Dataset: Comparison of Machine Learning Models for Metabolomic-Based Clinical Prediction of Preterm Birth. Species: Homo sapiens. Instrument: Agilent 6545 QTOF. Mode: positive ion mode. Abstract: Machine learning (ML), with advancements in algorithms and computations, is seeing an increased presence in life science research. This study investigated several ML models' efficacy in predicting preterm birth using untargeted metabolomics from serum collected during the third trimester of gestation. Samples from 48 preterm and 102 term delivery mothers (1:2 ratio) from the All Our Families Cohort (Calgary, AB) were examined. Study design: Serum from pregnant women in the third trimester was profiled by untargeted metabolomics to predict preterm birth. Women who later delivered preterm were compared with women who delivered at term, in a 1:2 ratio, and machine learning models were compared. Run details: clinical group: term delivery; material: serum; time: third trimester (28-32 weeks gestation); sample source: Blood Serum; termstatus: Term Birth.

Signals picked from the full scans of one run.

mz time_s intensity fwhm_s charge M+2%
519.833 625 2.3e3 14 - -
576.409 625 1.0e3 4 1 -
281.247 625 8.0e2 3 - -
263.198 625 3.5e3 5 1 -
781.526 625 3.2e3 10 1 -
489.338 626 6.3e2 4 - -
247.227 626 6.2e2 5 - -
434.753 626 5.8e2 3 2 -
445.312 626 1.4e3 4 1 -
341.207 626 1.1e3 8 - -
140.068 627 1.3e3 7 - -
290.638 627 7.9e2 5 - -
629.313 627 5.9e2 6 - -
451.229 627 5.7e2 4 - -
401.286 627 3.2e3 4 1 -
289.641 627 1.4e3 6 2 -
104.107 627 1.3e3 5 - -
508.339 627 6.7e2 13 2 -
520.334 627 9.2e2 14 - -
636.906 627 8.1e2 14 - -
402.759 628 1.2e3 13 - -
482.359 629 1.1e3 6 - -
124.964 629 7.7e2 99 - -
504.351 630 4.0e3 3 1 -
249.124 630 2.6e3 3 2 -
503.257 630 1.2e3 3 - -
497.241 630 9.2e2 3 - -
480.343 630 8.7e2 6 - -
258.110 630 6.7e2 3 - -
441.283 630 6.3e2 4 - -
615.394 630 5.6e2 11 - -
322.237 630 2.0e3 4 - -
494.840 630 1.4e3 12 - -
294.206 630 7.9e2 3 - -
486.327 631 8.2e2 12 2 -
346.132 631 7.0e2 4 - -
495.341 631 6.8e2 14 2 -
614.391 632 1.8e3 13 2 -
140.951 632 6.3e2 56 - -
737.501 633 3.7e3 11 - -
